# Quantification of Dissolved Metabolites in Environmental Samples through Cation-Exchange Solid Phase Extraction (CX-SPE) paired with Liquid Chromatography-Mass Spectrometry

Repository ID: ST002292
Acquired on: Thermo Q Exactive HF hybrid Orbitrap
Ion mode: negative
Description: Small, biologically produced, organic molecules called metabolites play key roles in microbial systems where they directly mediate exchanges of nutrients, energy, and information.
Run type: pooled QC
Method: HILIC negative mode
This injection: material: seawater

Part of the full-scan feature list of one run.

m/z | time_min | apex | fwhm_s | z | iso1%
79.956 | 4.03 | 2.1e5 | 8 | - | -
125.071 | 4.03 | 3.7e4 | 22 | - | -
239.093 | 4.03 | 3.6e4 | 12 | - | -
158.035 | 4.05 | 5.0e4 | 21 | - | -
134.054 | 4.05 | 3.9e4 | 22 | - | -
164.002 | 4.06 | 1.6e5 | 16 | - | -
183.008 | 4.06 | 5.8e4 | 22 | - | -
170.082 | 4.06 | 4.1e4 | 123 | - | -
139.975 | 4.06 | 3.6e4 | 103 | - | -
247.061 | 4.06 | 3.5e4 | 13 | - | -
82.953 | 4.08 | 1.7e5 | 9 | - | -
61.027 | 4.08 | 5.4e4 | 45 | - | -
139.062 | 4.08 | 3.9e4 | 22 | - | -
111.019 | 4.11 | 1.7e5 | 18 | - | -
61.017 | 4.11 | 1.3e5 | 5 | - | -
84.950 | 4.11 | 5.8e4 | 10 | - | -
114.029 | 4.11 | 3.4e4 | 14 | - | -
382.207 | 4.11 | 3.4e4 | 36 | - | -
134.072 | 4.13 | 1.4e5 | 9 | - | -
74.024 | 4.13 | 8.3e4 | 64 | - | -
109.029 | 4.13 | 7.8e4 | 13 | - | -
108.021 | 4.13 | 5.4e4 | 28 | - | -
194.940 | 4.13 | 5.3e4 | 76 | - | -
250.145 | 4.13 | 4.4e4 | 7 | - | -
218.068 | 4.13 | 3.5e4 | 18 | - | -
124.001 | 4.13 | 3.3e4 | 48 | - | -
207.089 | 4.13 | 3.3e4 | 9 | - | -
146.072 | 4.14 | 2.0e5 | 10 | - | -
89.013 | 4.14 | 2.0e5 | 9 | - | -
158.047 | 4.14 | 1.0e5 | 15 | - | -
119.024 | 4.14 | 9.0e4 | 14 | - | -
227.105 | 4.14 | 6.4e4 | 13 | - | -
182.047 | 4.14 | 5.6e4 | 9 | - | -
197.083 | 4.14 | 5.3e4 | 32 | - | -
172.070 | 4.14 | 4.8e4 | 8 | - | -
149.071 | 4.14 | 3.6e4 | 22 | - | -
61.002 | 4.16 | 2.6e5 | 6 | - | -
123.901 | 4.16 | 1.4e5 | 62 | - | -
239.106 | 4.16 | 8.5e4 | 14 | - | -
212.134 | 4.16 | 4.5e4 | 15 | - | -
140.985 | 4.16 | 4.4e4 | 64 | - | -
90.009 | 4.17 | 2.7e5 | 8 | - | -
252.101 | 4.17 | 5.2e4 | 10 | - | -
107.061 | 4.17 | 4.0e4 | 15 | - | -
113.023 | 4.17 | 3.8e4 | 46 | - | -
210.079 | 4.19 | 1.3e5 | 11 | - | -
214.110 | 4.19 | 4.4e4 | 7 | - | -
61.036 | 4.20 | 6.4e4 | 17 | - | -
227.149 | 4.20 | 5.7e4 | 36 | - | -
156.894 | 4.20 | 3.7e4 | 35 | - | -
162.078 | 4.22 | 2.1e5 | 9 | - | -
123.067 | 4.22 | 1.9e5 | 9 | - | -
108.019 | 4.22 | 1.3e5 | 4 | - | -
161.046 | 4.22 | 1.2e5 | 24 | - | -
473.284 | 4.22 | 9.6e4 | 53 | - | -
109.051 | 4.22 | 9.1e4 | 5 | - | -
174.067 | 4.22 | 9.1e4 | 12 | - | -
199.062 | 4.22 | 6.5e4 | 10 | - | -
256.029 | 4.22 | 4.9e4 | 15 | - | -
162.030 | 4.22 | 4.0e4 | 54 | - | -
139.062 | 4.22 | 3.8e4 | 7 | - | -
135.970 | 4.22 | 3.7e4 | 24 | - | -
111.044 | 4.22 | 3.4e4 | 44 | - | -
228.089 | 4.23 | 9.3e4 | 16 | - | -
174.954 | 4.25 | 6.1e4 | 86 | - | -
242.013 | 4.27 | 9.7e4 | 15 | - | -
161.035 | 4.27 | 6.3e4 | 25 | - | -
173.035 | 4.27 | 4.5e4 | 30 | - | -
219.175 | 4.27 | 4.1e4 | 7 | - | -
288.910 | 4.27 | 3.8e4 | 39 | - | -
207.050 | 4.27 | 3.5e4 | 26 | - | -
76.003 | 4.28 | 3.7e4 | 12 | - | -
167.053 | 4.30 | 1.5e5 | 55 | - | -
273.077 | 4.30 | 4.5e4 | 7 | - | -
192.030 | 4.30 | 3.9e4 | 11 | - | -
200.002 | 4.33 | 1.0e5 | 14 | - | -
61.002 | 4.34 | 2.0e5 | 8 | - | -
61.004 | 4.34 | 6.0e4 | 10 | - | -
239.093 | 4.34 | 4.4e4 | 16 | - | -
103.039 | 4.34 | 3.4e4 | 23 | - | -
241.997 | 4.36 | 5.7e4 | 27 | - | -
130.050 | 4.39 | 9.3e4 | 52 | - | -
134.972 | 4.39 | 3.7e4 | 24 | - | -
155.035 | 4.41 | 6.3e4 | 8 | - | -
158.055 | 4.41 | 4.3e4 | 15 | - | -
90.009 | 4.42 | 2.5e5 | 6 | - | -
89.013 | 4.42 | 1.5e5 | 8 | - | -
209.999 | 4.42 | 1.3e5 | 35 | - | -
137.035 | 4.42 | 1.2e5 | 59 | - | -
213.090 | 4.42 | 1.1e5 | 10 | - | -
146.046 | 4.42 | 5.4e4 | 12 | - | -
218.105 | 4.42 | 4.2e4 | 34 | - | -
243.088 | 4.42 | 4.1e4 | 28 | - | -
220.084 | 4.42 | 4.1e4 | 23 | - | -
155.943 | 4.42 | 4.0e4 | 11 | - | -
242.105 | 4.42 | 4.0e4 | 9 | - | -
148.070 | 4.42 | 3.7e4 | 25 | - | -
61.116 | 4.44 | 1.6e5 | 8 | - | -
212.878 | 4.44 | 4.1e4 | 46 | - | -
164.065 | 4.45 | 4.6e4 | 7 | - | -
141.066 | 4.45 | 3.5e4 | 25 | - | -
79.956 | 4.47 | 2.4e5 | 31 | - | -
139.998 | 4.47 | 4.7e4 | 19 | - | -
275.093 | 4.47 | 3.9e4 | 18 | - | -
78.973 | 4.47 | 3.5e4 | 34 | - | -
166.093 | 4.47 | 3.5e4 | 59 | - | -
212.134 | 4.48 | 4.2e4 | 8 | - | -
273.077 | 4.48 | 3.3e4 | 12 | - | -
159.030 | 4.48 | 3.3e4 | 7 | - | -
189.089 | 4.50 | 5.4e4 | 12 | - | -
99.055 | 4.50 | 4.4e4 | 49 | - | -
112.051 | 4.50 | 4.1e4 | 29 | - | -
240.089 | 4.50 | 3.7e4 | 10 | - | -
134.054 | 4.50 | 3.5e4 | 26 | - | -
108.021 | 4.52 | 4.5e4 | 10 | - | -
82.960 | 4.52 | 3.9e4 | 8 | - | -
247.061 | 4.53 | 4.1e4 | 13 | - | -
199.007 | 4.55 | 4.0e4 | 35 | - | -
61.001 | 4.56 | 1.8e5 | 6 | - | -
168.992 | 4.56 | 7.9e4 | 46 | - | -
108.019 | 4.58 | 1.3e5 | 23 | - | -
227.144 | 4.58 | 4.6e4 | 26 | - | -
113.060 | 4.58 | 4.5e4 | 77 | - | -
154.062 | 4.58 | 4.3e4 | 15 | - | -
205.050 | 4.58 | 3.3e4 | 23 | - | -
122.035 | 4.59 | 2.4e5 | 20 | - | -
123.067 | 4.59 | 1.8e5 | 11 | - | -
134.046 | 4.59 | 1.4e5 | 10 | - | -
61.027 | 4.59 | 5.3e4 | 34 | - | -
182.047 | 4.59 | 4.7e4 | 19 | - | -
191.057 | 4.59 | 4.6e4 | 23 | - | -
176.094 | 4.59 | 4.4e4 | 28 | - | -
159.893 | 4.59 | 4.2e4 | 64 | - | -
252.101 | 4.59 | 4.0e4 | 17 | - | -
144.056 | 4.61 | 2.6e5 | 8 | - | -
172.062 | 4.61 | 2.6e5 | 7 | - | -
198.078 | 4.61 | 2.3e5 | 8 | - | -
146.072 | 4.61 | 2.2e5 | 12 | - | -
89.013 | 4.61 | 2.1e5 | 8 | - | -
177.078 | 4.61 | 2.1e5 | 8 | - | -
135.067 | 4.61 | 2.0e5 | 13 | - | -
173.083 | 4.61 | 1.9e5 | 10 | - | -
116.024 | 4.61 | 1.8e5 | 8 | - | -
161.083 | 4.61 | 1.6e5 | 8 | - | -
119.061 | 4.61 | 1.6e5 | 8 | - | -
200.094 | 4.61 | 1.5e5 | 6 | - | -
190.073 | 4.61 | 1.3e5 | 6 | - | -
156.056 | 4.61 | 1.3e5 | 7 | - | -
174.078 | 4.61 | 1.2e5 | 8 | - | -
183.067 | 4.61 | 1.2e5 | 8 | - | -
119.024 | 4.61 | 9.1e4 | 12 | - | -
188.094 | 4.61 | 9.0e4 | 8 | - | -
199.074 | 4.61 | 8.8e4 | 7 | - | -
204.089 | 4.61 | 8.7e4 | 9 | - | -
142.040 | 4.61 | 8.2e4 | 8 | - | -
147.030 | 4.61 | 8.1e4 | 4 | - | -
228.089 | 4.61 | 8.1e4 | 8 | - | -
188.057 | 4.61 | 8.0e4 | 24 | - | -
117.045 | 4.61 | 7.1e4 | 8 | - | -
266.117 | 4.61 | 6.0e4 | 6 | - | -
172.051 | 4.61 | 5.9e4 | 8 | - | -
159.031 | 4.61 | 4.7e4 | 4 | - | -
242.105 | 4.61 | 4.5e4 | 18 | - | -
223.074 | 4.61 | 4.5e4 | 5 | - | -
158.035 | 4.61 | 4.3e4 | 22 | - | -
146.046 | 4.61 | 4.2e4 | 8 | - | -
215.105 | 4.61 | 4.2e4 | 25 | - | -
226.073 | 4.61 | 4.1e4 | 7 | - | -
170.046 | 4.61 | 4.1e4 | 15 | - | -
251.105 | 4.61 | 4.1e4 | 8 | - | -
192.089 | 4.61 | 4.1e4 | 7 | - | -
264.101 | 4.61 | 4.0e4 | 8 | - | -
265.158 | 4.61 | 3.9e4 | 56 | - | -
231.100 | 4.61 | 3.7e4 | 4 | - | -
180.078 | 4.61 | 3.5e4 | 22 | - | -
239.093 | 4.61 | 3.5e4 | 16 | - | -
178.073 | 4.61 | 3.5e4 | 20 | - | -
222.078 | 4.61 | 3.4e4 | 5 | - | -
99.008 | 4.61 | 3.4e4 | 26 | - | -
134.072 | 4.63 | 1.8e5 | 11 | - | -
135.031 | 4.63 | 1.3e5 | 17 | - | -
165.078 | 4.63 | 1.1e5 | 7 | - | -
160.062 | 4.63 | 1.1e5 | 9 | - | -
148.062 | 4.63 | 1.0e5 | 8 | - | -
115.029 | 4.63 | 9.4e4 | 6 | - | -
113.035 | 4.63 | 9.1e4 | 53 | - | -
203.094 | 4.63 | 9.0e4 | 5 | - | -
104.024 | 4.63 | 8.6e4 | 8 | - | -
230.105 | 4.63 | 7.0e4 | 5 | - | -
198.954 | 4.63 | 6.0e4 | 14 | - | -
229.084 | 4.63 | 5.4e4 | 7 | - | -
205.007 | 4.63 | 5.1e4 | 32 | - | -
137.071 | 4.63 | 4.2e4 | 38 | - | -
96.044 | 4.63 | 4.2e4 | 52 | - | -
149.071 | 4.63 | 3.9e4 | 5 | - | -
129.030 | 4.63 | 3.8e4 | 32 | - | -
108.032 | 4.63 | 3.8e4 | 7 | - | -
119.048 | 4.63 | 3.4e4 | 10 | - | -
164.057 | 4.63 | 3.4e4 | 19 | - | -
160.070 | 4.63 | 3.3e4 | 19 | - | -
